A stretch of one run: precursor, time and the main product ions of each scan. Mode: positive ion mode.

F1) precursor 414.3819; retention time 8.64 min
[366.4112 6] [378.4097 8] [379.4110 2] [396.4200 100] [397.4237 27] [398.4267 3]

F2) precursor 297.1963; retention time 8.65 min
[215.8919 42] [217.8838 10] [225.2237 16] [256.0497 10] [256.2651 100]

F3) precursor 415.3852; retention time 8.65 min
[366.4092 8] [367.4106 2] [378.4099 9] [396.4199 100] [397.4236 31] [398.4277 4]

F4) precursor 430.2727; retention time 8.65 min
[311.2950 100] [312.2978 16]

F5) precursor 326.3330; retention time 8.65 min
[215.8913 9] [219.2116 5] [243.8841 100] [244.8849 11] [245.8808 37] [246.8813 7] [285.0985 5]

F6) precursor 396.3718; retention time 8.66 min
[315.1567 6] [355.1504 8] [357.1479 100] [358.1385 3] [358.1530 14] [359.1430 8] [366.4103 15] [367.4122 3] [378.4146 6] [382.4044 9]

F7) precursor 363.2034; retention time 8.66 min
[167.0400 31] [177.1149 42] [185.1147 31] [195.1248 100] [283.1245 46] [284.0243 57] [285.1101 68] [321.1833 59] [323.2449 31] [363.2003 72]

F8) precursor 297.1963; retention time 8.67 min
[215.0227 19] [215.0382 15] [215.8906 40] [216.9073 16] [217.8863 20] [256.0488 12] [256.2650 100] [257.2634 22] [258.2740 14] [283.2623 24]

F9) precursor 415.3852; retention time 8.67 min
[366.4101 6] [367.4107 2] [378.4112 6] [379.4109 3] [396.4205 100] [397.4239 32] [398.4306 3]

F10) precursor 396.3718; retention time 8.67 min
[315.1591 7] [355.1500 9] [357.1468 100] [358.1504 16] [358.1659 4] [359.1506 3] [366.4131 8] [378.4154 4] [382.4034 4]

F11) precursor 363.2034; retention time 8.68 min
[195.0949 72] [202.7968 69] [203.0537 87] [285.1049 100] [306.2375 60] [321.1747 87] [321.2438 65] [323.1319 74] [324.3640 80] [363.2036 56]

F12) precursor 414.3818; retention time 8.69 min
[352.3969 2] [366.4098 5] [378.4091 7] [396.4200 100] [397.4245 24] [398.4294 3]

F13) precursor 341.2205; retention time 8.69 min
[240.2331 4] [301.0750 100] [301.1464 3] [302.0816 11]

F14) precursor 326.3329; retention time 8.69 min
[215.8886 9] [243.8842 100] [244.8858 13] [245.8804 34] [285.1053 9]

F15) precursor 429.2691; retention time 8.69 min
[309.2792 16] [310.2883 2] [311.2939 100] [312.2990 16] [396.2910 3] [410.4416 3] [429.2668 8]

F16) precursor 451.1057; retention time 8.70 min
[153.1285 9] [163.1454 6] [169.0439 4] [191.1821 6] [219.2099 20] [237.2259 13] [371.1616 100] [372.1532 5] [372.1704 11] [413.2676 10]

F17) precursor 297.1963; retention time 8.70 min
[215.0253 17] [215.8870 30] [217.8769 13] [217.8855 15] [256.0471 9] [256.2643 100] [256.2767 14] [257.2639 20] [257.2748 11] [260.0428 10]

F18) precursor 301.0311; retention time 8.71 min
[187.1502 41] [217.8877 100] [219.0191 54] [226.2395 56] [259.2482 50] [263.1652 39] [271.2806 71] [283.2656 66] [286.2169 91] [286.2270 78]

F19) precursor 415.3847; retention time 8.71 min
[297.2785 4] [352.3982 2] [366.4117 8] [367.4136 3] [378.4114 10] [379.4100 4] [396.4197 100] [397.4243 34]

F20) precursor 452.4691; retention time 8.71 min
[219.2121 13] [220.2110 6] [237.2222 5] [352.3566 7] [371.1618 100] [372.1656 19] [373.1651 3] [377.2710 3] [413.2659 14] [414.2885 4]

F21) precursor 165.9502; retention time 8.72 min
[151.0703 100]

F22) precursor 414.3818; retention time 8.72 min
[297.2837 2] [352.3914 3] [366.4099 7] [373.1242 2] [378.4095 8] [396.4199 100] [397.4242 23] [398.4331 2]

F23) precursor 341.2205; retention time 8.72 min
[240.2290 4] [301.0755 100] [301.1409 3] [302.0802 11] [302.0905 4]

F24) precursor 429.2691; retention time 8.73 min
[309.2786 9] [310.2816 2] [311.2942 100] [312.2971 13] [396.2872 5] [410.4370 4]

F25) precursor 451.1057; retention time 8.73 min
[163.1476 7] [191.1791 11] [209.1876 7] [219.2081 11] [219.2180 7] [220.2161 5] [237.2190 20] [371.1626 100] [372.1676 20] [413.2642 11]

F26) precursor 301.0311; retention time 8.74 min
[172.8402 34] [215.7970 22] [217.8889 59] [218.0070 20] [219.8845 21] [257.0760 22] [261.1073 43] [282.0522 24] [283.2680 20] [286.2234 100]

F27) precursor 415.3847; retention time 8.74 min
[297.2818 6] [366.4104 8] [367.4116 2] [375.2928 3] [378.4064 11] [378.4237 4] [379.4191 4] [396.4221 100] [397.4254 29] [398.4269 3]

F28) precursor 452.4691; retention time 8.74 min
[191.1771 7] [209.1887 8] [219.2107 13] [237.2235 5] [238.2258 7] [301.1476 4] [371.1636 100] [372.1631 11] [413.2560 10] [413.2727 10]

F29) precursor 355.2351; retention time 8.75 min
[208.2194 37] [254.8705 100] [255.8761 36] [256.8685 27] [272.8784 97] [295.8922 23] [314.3173 28] [314.8625 28] [315.0932 23] [317.2460 55]

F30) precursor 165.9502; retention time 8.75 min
[154.8128 100]

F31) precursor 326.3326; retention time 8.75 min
[215.8919 10] [243.8842 100] [244.8847 13] [245.8799 38] [246.8829 6] [247.8760 5] [285.1030 7]

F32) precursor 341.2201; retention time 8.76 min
[240.2346 3] [301.0753 100] [302.0805 15]

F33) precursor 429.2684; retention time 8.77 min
[306.9671 4] [309.2717 5] [309.2828 13] [310.2817 4] [311.2947 100] [312.2995 18] [313.3055 3] [347.9924 2] [410.4355 11] [411.4478 5]

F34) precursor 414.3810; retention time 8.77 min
[297.2685 3] [352.4005 2] [366.4127 5] [374.2963 3] [374.3100 3] [378.4058 8] [378.4256 2] [396.4198 100] [397.4246 25] [398.4322 6]

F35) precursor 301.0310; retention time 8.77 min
[173.1024 21] [210.1089 39] [217.8912 21] [218.8879 33] [219.0151 24] [221.0657 21] [227.1328 27] [240.2348 22] [286.2137 42] [286.2253 100]

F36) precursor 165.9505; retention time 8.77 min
[162.8637 100]

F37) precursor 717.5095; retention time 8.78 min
[425.3243 22] [447.3136 58] [448.3146 20] [461.3292 56] [462.3400 21] [475.3514 21] [565.5180 100] [566.5317 35] [587.4948 41] [588.5164 23]

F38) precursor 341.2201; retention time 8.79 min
[240.2319 2] [301.0754 100] [302.0797 14]

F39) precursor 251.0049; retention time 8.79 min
[175.1532 59] [193.0526 63] [209.0304 76] [209.9361 78] [210.9853 59] [211.9293 55] [213.0089 58] [213.1475 100] [233.2236 69] [235.1358 56]

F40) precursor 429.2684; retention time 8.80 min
[309.2790 17] [311.2942 100] [312.2989 18] [380.4282 3] [410.4357 29] [411.4383 8] [429.2625 3]

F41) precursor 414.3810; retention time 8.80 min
[297.2748 5] [297.2867 5] [373.1256 5] [373.1620 4] [374.1713 3] [378.4117 13] [380.4283 3] [396.4217 100] [397.4221 17] [397.4377 5]

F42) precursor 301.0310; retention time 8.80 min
[163.1516 22] [212.2502 23] [217.8870 70] [218.0132 37] [219.8835 19] [255.2126 19] [282.0470 28] [283.0489 100] [286.2085 28] [286.2222 77]

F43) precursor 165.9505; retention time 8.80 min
[151.1441 100]

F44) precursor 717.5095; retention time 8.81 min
[153.0512 34] [439.3447 32] [447.3187 80] [461.3203 100] [462.3307 44] [565.5022 26] [565.5292 53] [587.4947 45] [587.5160 33] [588.4991 38]

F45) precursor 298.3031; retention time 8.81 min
[215.0245 5] [215.8884 9] [217.0195 8] [256.2641 100] [257.2663 15] [258.0457 4] [281.0526 99] [282.0522 36] [283.0494 16]

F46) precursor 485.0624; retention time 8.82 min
[485.1122 100] [485.2847 1]

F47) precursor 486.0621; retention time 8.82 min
[485.1124 100] [486.1134 57] [486.3902 1]

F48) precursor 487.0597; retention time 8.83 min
[486.1127 100] [486.3891 1] [487.1108 87] [487.3619 6]

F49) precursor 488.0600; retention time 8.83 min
[487.1107 100] [487.3623 11] [487.4015 1] [488.1104 37] [488.3701 3]

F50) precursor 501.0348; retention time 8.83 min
[281.0486 39] [283.1841 45] [319.1407 47] [371.0715 35] [421.2381 47] [422.1581 38] [427.2809 49] [427.2978 91] [427.3137 100] [468.4055 42]

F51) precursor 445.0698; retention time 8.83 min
[207.0335 7] [223.0663 5] [324.9849 3] [341.0178 100] [342.0185 24] [343.0176 16] [429.0884 5]

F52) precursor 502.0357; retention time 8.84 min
[292.1956 18] [341.3069 21] [380.1306 19] [381.1152 39] [383.1196 37] [421.1498 24] [424.1243 26] [424.1438 100] [427.3075 38] [473.2655 16]

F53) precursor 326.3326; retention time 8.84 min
[215.8891 10] [243.8846 100] [244.8874 10] [245.8804 35] [246.8801 5] [247.8778 7] [285.1026 4]

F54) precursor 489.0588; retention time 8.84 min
[245.1326 10] [259.0989 6] [260.1566 13] [366.1018 6] [369.1058 61] [408.1308 6] [410.1303 100] [411.1362 9] [447.1174 8] [484.2569 10]

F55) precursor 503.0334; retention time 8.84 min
[246.1012 8] [383.1229 45] [421.1442 7] [422.1317 6] [424.1249 14] [424.1512 100] [425.1726 5] [428.3012 9] [466.3944 6] [468.4179 6]

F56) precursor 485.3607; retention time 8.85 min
[485.1118 100] [485.2929 1] [485.3620 1]

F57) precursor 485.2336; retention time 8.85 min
[484.3306 1] [485.1123 100] [485.3273 1] [485.3450 1] [485.3622 1]

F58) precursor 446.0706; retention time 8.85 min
[207.0364 19] [211.1262 10] [223.0652 17] [341.0236 100] [342.0158 35] [342.0342 13] [343.0161 15] [343.0312 12] [407.2302 11] [429.0907 15]

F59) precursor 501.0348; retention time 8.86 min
[168.0462 17] [172.1185 46] [341.3070 10] [380.1215 12] [421.1477 9] [427.3069 100] [428.3033 14] [461.4040 12] [468.4273 14] [486.4343 12]

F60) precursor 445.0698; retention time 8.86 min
[223.0657 21] [241.1183 14] [283.2574 19] [325.0824 28] [325.2729 17] [341.0178 100] [342.0161 35] [342.0323 32] [367.3262 18] [411.3144 14]

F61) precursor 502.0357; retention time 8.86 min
[166.0881 31] [172.0023 24] [383.1181 36] [420.6940 16] [422.1271 22] [424.1471 100] [427.3019 74] [427.3195 19] [429.3036 17] [462.3256 16]

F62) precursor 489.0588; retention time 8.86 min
[176.0182 7] [218.0607 7] [231.0110 6] [366.1949 8] [368.6916 8] [369.0925 7] [369.1098 40] [410.1273 100] [414.1242 12] [443.3085 8]

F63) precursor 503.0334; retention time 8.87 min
[175.1447 7] [250.2617 8] [381.1015 8] [383.1082 19] [383.1246 32] [385.7714 8] [389.2791 7] [424.1278 12] [424.1501 100] [462.3532 6]

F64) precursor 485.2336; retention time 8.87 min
[201.1586 30] [245.1293 32] [345.9868 28] [427.2523 54] [430.3278 62] [443.2094 30] [443.2257 81] [443.3040 31] [444.2180 100] [445.2041 29]

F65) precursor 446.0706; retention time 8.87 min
[194.1662 43] [208.0400 35] [223.0683 38] [252.2352 59] [341.0273 100] [342.0202 57] [343.0243 32] [404.3501 31] [407.0885 35] [419.2545 41]

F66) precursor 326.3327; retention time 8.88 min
[215.8902 12] [217.8836 4] [243.8843 100] [244.8846 11] [245.8802 44] [246.8825 7] [247.8769 4]

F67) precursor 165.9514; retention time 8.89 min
[165.0437 1] [165.0679 1] [165.1296 3] [165.1393 1] [165.1668 1] [165.9818 100] [166.0634 1] [166.0774 3] [166.1165 1] [166.1310 1]

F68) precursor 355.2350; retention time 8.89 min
[355.1508 1] [355.2397 2] [355.2816 100]

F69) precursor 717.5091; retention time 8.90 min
[309.2770 16] [433.2879 20] [439.3478 37] [447.3094 39] [461.3300 100] [475.3430 13] [565.5300 94] [566.5188 31] [566.5461 21] [587.5159 69]

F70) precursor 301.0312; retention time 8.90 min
[185.1408 9] [245.1398 7] [260.0096 9] [260.2498 11] [261.2053 12] [262.1887 7] [264.0952 8] [281.1512 17] [283.0529 8] [286.2180 100]

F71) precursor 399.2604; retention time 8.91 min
[281.2492 6] [283.2639 100] [284.2624 6] [284.2767 5] [287.0903 3] [296.2954 3] [311.2913 3] [357.1501 8] [382.4096 7]

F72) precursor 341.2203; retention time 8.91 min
[240.2349 4] [301.0750 100] [302.0794 14]

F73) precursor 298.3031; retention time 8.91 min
[215.8899 3] [256.2634 100] [257.2669 22]

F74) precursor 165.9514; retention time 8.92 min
[153.0644 100]

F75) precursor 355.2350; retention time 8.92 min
[354.2322 1] [354.3644 1] [355.1505 1] [355.2389 4] [355.2814 100]

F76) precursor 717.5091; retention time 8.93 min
[439.3481 31] [447.3118 100] [461.3155 66] [461.3331 44] [565.5171 92] [565.5429 32] [566.5350 31] [587.4849 41] [587.5101 93] [588.5190 50]

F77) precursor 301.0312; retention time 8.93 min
[179.1860 4] [179.8630 4] [185.1205 10] [212.2381 7] [217.8883 9] [231.0849 5] [261.1255 5] [284.3032 7] [286.2164 100] [287.2213 9]

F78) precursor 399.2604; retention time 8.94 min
[281.2515 4] [283.2636 100] [284.2670 7] [311.2950 3] [357.1552 4] [382.4055 4] [399.2601 6]

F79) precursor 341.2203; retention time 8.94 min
[240.2309 2] [301.0748 100] [302.0800 13]

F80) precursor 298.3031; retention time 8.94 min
[215.0205 6] [215.8885 10] [217.8878 6] [256.2639 100] [257.2692 28]

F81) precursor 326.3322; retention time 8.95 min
[215.8899 8] [243.8836 100] [244.8858 10] [245.8802 38] [246.8787 3] [247.8830 5] [285.1007 4]

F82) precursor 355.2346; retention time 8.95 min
[355.1353 1] [355.2340 1] [355.2810 100]

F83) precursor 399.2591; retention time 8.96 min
[281.2517 3] [283.2630 100] [284.2657 7] [311.2993 5] [357.1542 3] [382.4047 4] [399.2618 3]

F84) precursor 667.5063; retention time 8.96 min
[283.2643 49] [284.2704 9] [311.2971 57] [312.2978 10] [333.2902 35] [351.3018 100] [352.2860 37] [352.3147 10] [369.3134 39] [377.3238 8]

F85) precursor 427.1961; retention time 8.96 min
[167.1040 3] [301.1483 8] [309.2794 27] [310.2756 2] [310.2896 3] [311.2953 100] [312.2994 4] [315.1294 2] [410.4342 5]

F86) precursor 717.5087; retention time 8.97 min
[153.0471 14] [439.3444 15] [447.3092 53] [461.3237 100] [462.3354 13] [475.3399 13] [565.5172 30] [565.5380 28] [587.5082 77] [588.5137 23]

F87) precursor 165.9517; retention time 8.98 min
[151.1530 100] [162.8564 76]

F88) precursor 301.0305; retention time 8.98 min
[217.8780 12] [217.8909 16] [219.8860 13] [257.2310 12] [259.1077 13] [261.2174 11] [268.2717 22] [286.2079 21] [286.2225 100] [287.2255 14]

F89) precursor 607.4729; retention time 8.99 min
[282.2784 57] [283.2587 59] [283.2679 56] [310.3124 100] [385.1935 41] [437.1792 53] [463.2885 65] [463.3097 68] [477.3198 47] [592.6061 53]

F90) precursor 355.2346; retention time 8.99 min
[354.3232 1] [355.1367 1] [355.1540 1] [355.2136 1] [355.2390 1] [355.2815 100]

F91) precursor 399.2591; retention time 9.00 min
[281.2489 2] [283.2635 100] [284.2652 7] [284.2777 4] [357.1410 4] [357.2440 3] [358.1553 3] [382.4099 2]

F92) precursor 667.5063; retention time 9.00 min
[283.2645 100] [284.2717 9] [309.2759 15] [311.2957 81] [312.2992 21] [333.2982 11] [351.3031 22] [352.2893 14] [369.3135 29] [377.3169 8]

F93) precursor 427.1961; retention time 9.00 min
[309.2792 19] [310.2784 3] [311.2950 100] [312.3017 5] [385.1762 2] [410.4429 3]

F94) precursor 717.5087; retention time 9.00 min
[153.0564 18] [439.3429 35] [447.3092 83] [448.3188 28] [461.3258 66] [462.3355 27] [565.5273 99] [566.5415 19] [587.5035 100] [588.5056 39]

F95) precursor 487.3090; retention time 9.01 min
[486.3912 6] [487.2341 12] [487.2983 1] [487.3613 100] [487.4102 1]

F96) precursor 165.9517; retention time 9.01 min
[150.9896 76] [151.0721 100] [153.0650 65]

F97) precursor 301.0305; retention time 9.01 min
[189.1653 60] [217.8888 58] [218.8829 58] [259.0848 52] [260.0643 62] [261.0347 58] [268.2628 43] [282.0682 56] [283.2662 100] [286.2265 42]

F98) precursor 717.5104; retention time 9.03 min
[153.0499 30] [433.2905 23] [439.3406 20] [447.3098 100] [461.3261 100] [462.3295 31] [565.5118 54] [565.5337 65] [566.5256 41] [587.5079 94]

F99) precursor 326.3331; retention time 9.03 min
[215.8885 9] [217.8816 3] [243.8849 100] [244.8872 10] [245.8798 38] [246.8826 7] [247.8750 5] [285.1051 4]

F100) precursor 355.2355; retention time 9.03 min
[355.1481 1] [355.2438 1] [355.2821 100]

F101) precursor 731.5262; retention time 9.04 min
[195.0984 25] [461.3292 39] [475.3380 100] [475.3631 28] [476.3447 23] [489.3560 81] [503.3763 17] [551.5086 39] [559.4711 23] [573.4946 34]

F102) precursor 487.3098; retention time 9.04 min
[301.2125 100]

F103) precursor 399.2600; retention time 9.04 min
[283.2635 100] [284.2589 4] [284.2712 6] [357.1478 7]

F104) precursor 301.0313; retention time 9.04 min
[150.9459 93] [159.0019 43] [217.8868 56] [236.7848 41] [257.2274 78] [259.1170 56] [260.1381 100] [262.2617 45] [268.2711 55] [272.0596 43]

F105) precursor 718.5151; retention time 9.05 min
[439.3485 30] [447.3094 67] [461.3171 60] [461.3356 76] [462.3152 34] [565.5094 33] [565.5346 100] [566.5287 41] [587.4944 68] [587.5245 42]

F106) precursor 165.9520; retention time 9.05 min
[151.0221 76] [153.0645 100] [160.9750 80]

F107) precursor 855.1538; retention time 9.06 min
[186.9962 61] [357.0757 73] [399.1672 69] [538.6166 66] [553.6840 69] [585.3964 100] [660.6567 58] [723.4997 91] [839.7001 77] [853.5510 58]

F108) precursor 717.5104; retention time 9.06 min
[153.0538 47] [447.3097 73] [461.3242 100] [462.3184 35] [565.5090 42] [565.5315 64] [587.4758 31] [587.4962 32] [587.5182 33] [588.5011 33]

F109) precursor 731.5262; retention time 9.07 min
[195.1019 37] [461.3309 30] [475.3335 100] [475.3525 36] [476.3497 35] [489.3548 48] [489.3711 41] [503.3730 29] [551.5109 46] [573.4966 44]

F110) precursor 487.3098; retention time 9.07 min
[178.1716 27] [338.2688 21] [346.1754 30] [365.1430 21] [367.0154 43] [367.2887 45] [445.2194 22] [445.2775 25] [450.4168 36] [487.3142 100]

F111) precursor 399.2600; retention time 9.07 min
[281.2459 2] [283.2642 100] [284.2740 5] [357.1458 5] [359.1310 2] [361.1525 2]

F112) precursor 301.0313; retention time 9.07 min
[150.9432 44] [190.1062 100] [239.1234 45] [259.2488 44] [262.2467 95] [262.2594 46] [268.9850 60] [283.2590 82] [284.2891 71] [285.1042 44]

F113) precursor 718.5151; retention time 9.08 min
[425.3273 25] [439.3478 32] [447.3102 52] [447.3299 30] [461.3222 82] [463.3238 24] [565.5110 47] [565.5399 51] [566.5254 60] [587.5083 100]

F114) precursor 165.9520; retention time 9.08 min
[150.0028 93] [151.0504 100] [155.9757 69]

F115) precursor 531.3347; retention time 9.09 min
[153.1254 31] [195.1018 57] [330.7812 34] [375.0508 29] [398.2581 41] [405.2627 100] [410.1274 37] [419.3130 30] [451.3040 29] [492.2890 34]

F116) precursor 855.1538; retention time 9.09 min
[262.8532 61] [270.9982 100] [283.0407 59] [284.0562 56] [430.1802 67] [508.2672 58] [553.5220 100] [567.1581 66] [600.4236 58] [853.6353 53]

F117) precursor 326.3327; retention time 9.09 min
[215.8905 9] [217.8858 5] [243.8837 100] [244.8831 11] [245.8801 37] [246.8835 3] [247.8799 6] [285.1031 4]

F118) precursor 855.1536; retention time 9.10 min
[192.1101 74] [266.9963 59] [283.0404 55] [309.1303 100] [341.0227 81] [355.0750 74] [435.9103 58] [558.4005 63] [739.5498 55] [761.3464 65]

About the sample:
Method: UPLC-QTOF DDA MS/MS, 1 uL injection
Run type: blank
Title: Zostera 171106 CDWpeak 150-1200mz
